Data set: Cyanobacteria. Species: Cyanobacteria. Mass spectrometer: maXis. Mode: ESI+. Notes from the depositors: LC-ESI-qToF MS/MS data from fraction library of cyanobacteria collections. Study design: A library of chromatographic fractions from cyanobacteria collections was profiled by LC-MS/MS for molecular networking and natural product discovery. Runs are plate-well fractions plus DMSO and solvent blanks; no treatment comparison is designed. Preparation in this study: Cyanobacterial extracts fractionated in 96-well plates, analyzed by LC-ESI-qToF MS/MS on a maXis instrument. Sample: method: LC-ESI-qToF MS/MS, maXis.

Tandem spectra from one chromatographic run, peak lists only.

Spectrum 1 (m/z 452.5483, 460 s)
mz,intensity
225.268,9
226.266,9
253.275,21
269.282,9
271.295,9
316.345,12
389.477,12
407.501,24
408.503,11
452.547,100

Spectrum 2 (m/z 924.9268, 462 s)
mz,intensity
312.116,9
323.286,8
346.283,7
410.407,7
575.611,7
643.550,8
678.357,12
790.433,8
922.533,100
923.286,7

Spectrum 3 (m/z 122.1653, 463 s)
mz,intensity
96.135,5
106.014,4
106.123,16
107.136,13
108.141,3
120.152,3
122.165,100

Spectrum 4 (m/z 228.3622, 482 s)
mz,intensity
146.010,100
159.053,38
164.032,52
164.063,35
187.061,60
188.078,30
189.072,46
203.244,36
207.161,33
211.254,40

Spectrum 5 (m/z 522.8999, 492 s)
mz,intensity
130.113,4
201.067,4
214.193,5
315.345,5
317.877,5
477.141,4
493.590,4
503.597,5
510.601,6
522.899,100

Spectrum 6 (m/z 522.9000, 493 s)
mz,intensity
101.102,83
129.007,76
255.977,74
261.086,81
344.357,74
375.406,83
390.411,96
475.485,74
477.004,100
503.530,89

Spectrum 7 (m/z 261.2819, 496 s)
mz,intensity
134.058,6
134.128,7
141.171,5
181.148,6
195.040,6
243.226,6
247.274,6
259.228,6
259.269,11
261.282,100

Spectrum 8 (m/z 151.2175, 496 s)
mz,intensity
84.889,26
105.100,30
106.128,26
119.137,21
120.150,55
121.154,37
131.043,23
134.172,100
139.147,19

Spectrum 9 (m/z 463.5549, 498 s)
mz,intensity
154.955,100
184.133,68
281.721,94
337.369,68
360.340,85
369.031,98
402.420,87
433.725,83
442.451,87
463.558,72

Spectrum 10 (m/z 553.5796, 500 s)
mz,intensity
109.121,29
247.007,27
260.269,35
291.115,35
351.211,31
517.627,30
528.285,35
532.056,31
534.799,28
551.649,100

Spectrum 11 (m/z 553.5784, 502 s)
mz,intensity
153.192,59
159.058,39
227.076,44
309.265,39
419.408,69
452.505,52
508.037,49
521.092,41
523.539,42
551.655,100

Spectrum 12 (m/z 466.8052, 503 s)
mz,intensity
239.233,5
286.053,4
308.296,6
327.367,5
368.015,5
410.315,5
410.500,5
448.693,6
464.060,7
466.805,100
